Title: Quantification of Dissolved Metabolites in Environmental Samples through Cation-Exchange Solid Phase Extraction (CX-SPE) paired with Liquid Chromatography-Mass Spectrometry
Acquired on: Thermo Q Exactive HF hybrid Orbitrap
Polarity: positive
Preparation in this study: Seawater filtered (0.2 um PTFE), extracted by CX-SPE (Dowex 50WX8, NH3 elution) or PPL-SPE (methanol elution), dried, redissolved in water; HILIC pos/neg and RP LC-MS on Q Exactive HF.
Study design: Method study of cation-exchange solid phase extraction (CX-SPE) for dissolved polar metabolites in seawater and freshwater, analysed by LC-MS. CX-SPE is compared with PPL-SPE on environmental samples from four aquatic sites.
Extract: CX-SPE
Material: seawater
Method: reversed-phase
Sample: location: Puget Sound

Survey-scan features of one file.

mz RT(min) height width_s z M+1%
238.144 1.04 6.7e4 3 - -
141.034 1.05 3.5e5 2 - -
113.024 1.05 2.4e5 4 - -
268.104 1.05 1.8e5 2 - -
165.066 1.05 8.1e4 6 - -
136.062 1.05 2.9e5 4 - -
154.050 1.05 2.9e5 3 - -
495.057 1.05 1.4e5 5 - -
194.045 1.05 1.1e5 5 - -
172.061 1.05 1.0e5 9 - -
299.086 1.05 9.9e4 1 - -
150.091 1.05 7.6e4 18 - -
212.092 1.05 7.1e4 13 - -
181.061 1.06 1.5e5 6 - -
398.022 1.06 1.5e5 2 - -
150.055 1.06 1.3e5 5 - -
181.097 1.06 1.2e5 12 - -
311.124 1.06 6.5e4 9 - -
99.045 1.06 3.9e5 3 - -
160.035 1.06 2.3e5 2 - -
182.118 1.06 1.3e5 6 - -
119.031 1.06 7.1e4 1 - -
189.087 1.06 7.1e4 2 - -
212.149 1.07 4.3e5 2 - -
296.008 1.07 2.4e5 2 - -
169.069 1.07 1.2e5 3 - -
228.160 1.07 1.2e5 6 - -
196.028 1.07 1.0e5 3 - -
153.041 1.07 1.0e5 2 - -
347.009 1.07 9.3e4 1 - -
274.111 1.07 7.7e4 3 - -
103.087 1.07 6.4e4 1 - -
232.154 1.07 6.2e4 3 - -
95.061 1.07 4.2e5 3 - -
267.098 1.07 3.9e5 3 - -
135.548 1.07 2.4e5 2 - -
590.037 1.07 1.9e5 2 - -
133.086 1.07 1.7e5 2 - -
258.080 1.07 1.3e5 3 - -
226.129 1.07 1.3e5 3 - -
191.091 1.07 1.2e5 2 - -
251.103 1.07 1.0e5 8 - -
264.123 1.07 8.4e4 11 - -
176.128 1.07 7.9e4 3 - -
166.050 1.07 7.6e4 3 - -
151.097 1.07 7.1e4 3 - -
453.069 1.08 4.5e5 2 - -
132.073 1.08 4.2e5 2 - -
114.049 1.08 4.0e5 2 - -
269.086 1.08 3.4e5 2 - -
114.534 1.08 3.4e5 3 - -
115.076 1.08 2.8e5 3 - -
152.128 1.08 2.2e5 3 - -
246.070 1.08 2.2e5 2 - -
205.044 1.08 2.2e5 3 - -
144.052 1.08 1.9e5 3 - -
136.087 1.08 1.9e5 2 - -
428.015 1.08 1.7e5 2 - -
501.084 1.08 1.5e5 1 - -
154.098 1.08 1.3e5 2 - -
254.139 1.08 1.3e5 10 - -
173.056 1.08 1.2e5 2 - -
127.058 1.08 1.2e5 2 - -
172.102 1.08 1.1e5 1 - -
117.091 1.08 1.1e5 3 - -
430.053 1.08 1.1e5 2 - -
234.077 1.08 9.7e4 2 - -
179.082 1.08 9.6e4 7 - -
350.096 1.08 9.5e4 1 - -
212.069 1.08 9.3e4 2 - -
198.076 1.08 8.9e4 11 - -
155.560 1.08 8.8e4 2 - -
296.149 1.08 8.2e4 7 - -
298.129 1.08 7.9e4 3 - -
121.076 1.08 7.7e4 2 - -
203.103 1.08 7.6e4 4 - -
254.160 1.08 3.7e5 3 - -
170.562 1.08 3.7e5 2 - -
215.028 1.08 2.6e5 2 - -
147.056 1.08 2.6e5 2 - -
159.054 1.08 2.4e5 1 - -
232.583 1.08 2.1e5 2 - -
167.068 1.08 1.8e5 2 - -
168.059 1.08 1.7e5 2 - -
219.054 1.08 1.3e5 3 - -
117.023 1.08 1.2e5 3 - -
231.000 1.08 1.2e5 2 - -
232.081 1.08 1.1e5 2 - -
116.547 1.08 9.5e4 4 - -
180.159 1.08 9.5e4 4 - -
251.075 1.08 9.3e4 1 - -
185.129 1.08 8.5e4 2 - -
138.566 1.08 8.4e4 2 - -
153.057 1.08 8.4e4 2 - -
199.071 1.08 6.3e4 6 - -
209.102 1.09 3.2e5 3 - -
231.084 1.09 3.1e5 3 - -
113.060 1.09 2.5e5 9 - -
272.027 1.09 2.2e5 2 - -
308.016 1.09 8.0e4 2 - -
129.066 1.09 7.8e4 5 - -
167.070 1.09 6.7e4 2 - -
284.113 1.09 6.7e4 3 - -
191.139 1.09 3.1e5 2 - -
184.072 1.09 1.3e5 3 - -
221.075 1.09 1.3e5 3 - -
210.149 1.09 1.1e5 5 - -
212.114 1.09 9.5e4 2 - -
110.522 1.09 9.1e4 2 - -
99.014 1.09 6.9e4 4 - -
152.057 1.10 1.2e5 3 - -
201.067 1.10 7.6e4 8 - -
125.036 1.10 2.5e5 2 - -
322.017 1.10 2.2e5 3 - -
219.134 1.10 2.2e5 4 - -
253.118 1.10 1.3e5 5 - -
284.099 1.10 9.5e4 2 - -
266.139 1.10 8.1e4 16 - -
246.145 1.10 7.7e4 5 - -
290.171 1.10 7.3e4 5 - -
218.012 1.11 2.7e5 3 - -
363.044 1.11 1.3e5 2 - -
338.012 1.11 9.6e4 2 - -
148.039 1.11 8.4e4 4 - -
184.003 1.11 6.9e4 14 - -
171.076 1.11 6.3e4 8 - -
99.513 1.11 1.8e5 150 - -
241.017 1.11 1.7e5 3 - -
258.043 1.11 1.0e5 3 - -
112.040 1.12 2.8e5 3 - -
129.135 1.12 1.9e5 3 - -
110.522 1.12 1.6e5 2 - -
189.123 1.12 1.4e5 4 - -
109.092 1.12 1.4e5 3 - -
204.123 1.12 1.2e5 3 - -
244.064 1.12 9.4e4 3 - -
137.096 1.12 6.9e4 6 - -
114.967 1.12 6.6e4 149 - -
114.055 1.12 2.0e5 4 - -
131.118 1.12 1.1e5 3 - -
149.060 1.12 8.7e4 6 - -
485.000 1.12 8.2e4 3 - -
110.098 1.12 7.6e4 3 - -
126.119 1.12 6.3e4 2 - -
348.033 1.13 4.5e5 3 1 12
103.055 1.13 2.5e5 3 - -
151.087 1.13 7.3e4 5 - -
325.017 1.14 3.2e5 3 - -
322.979 1.14 2.2e5 3 - -
125.060 1.14 1.9e5 7 - -
283.990 1.14 1.7e5 3 - -
318.983 1.14 9.3e4 3 - -
183.063 1.14 8.8e4 3 - -
260.002 1.14 7.2e4 14 - -
274.176 1.14 7.2e4 8 - -
116.972 1.14 6.6e4 85 - -
132.066 1.14 6.4e4 3 - -
194.118 1.14 4.4e5 4 - -
141.047 1.14 1.2e5 2 - -
214.905 1.14 1.1e5 3 - -
302.001 1.14 1.1e5 3 - -
214.254 1.14 9.2e4 2 - -
353.012 1.14 8.9e4 3 - -
176.128 1.14 8.0e4 3 - -
121.065 1.14 6.3e4 2 - -
97.065 1.15 2.4e5 11 - -
139.087 1.15 2.2e5 5 - -
213.924 1.15 1.3e5 2 - -
316.053 1.15 1.1e5 14 - -
236.128 1.15 8.1e4 29 - -
247.129 1.15 7.5e4 5 - -
192.102 1.15 7.5e4 5 - -
171.064 1.15 7.1e4 2 - -
222.076 1.15 7.0e4 3 - -
156.966 1.15 7.0e4 14 - -
111.969 1.15 1.8e5 197 - -
130.967 1.15 1.8e5 18 - -
184.540 1.15 1.5e5 13 - -
110.009 1.15 9.5e4 18 - -
99.014 1.15 7.9e4 2 - -
197.092 1.15 7.8e4 10 - -
177.552 1.15 6.5e4 9 - -
186.124 1.15 6.3e4 3 - -
341.996 1.15 6.3e4 7 - -
391.285 1.16 1.3e5 104 - -
365.012 1.16 1.2e5 4 - -
206.102 1.16 1.0e5 7 - -
171.006 1.16 8.2e4 17 - -
146.118 1.16 7.8e4 3 - -
228.232 1.16 7.6e4 21 - -
183.988 1.16 6.7e4 5 - -
126.092 1.16 2.3e5 3 - -
232.120 1.16 1.1e5 33 - -
169.072 1.16 9.2e4 2 - -
216.096 1.17 3.3e5 32 - -
339.069 1.17 2.9e5 14 - -
172.956 1.17 2.6e5 17 - -
200.973 1.17 1.4e5 170 - -
159.113 1.17 1.1e5 4 - -
167.963 1.17 1.0e5 171 - -
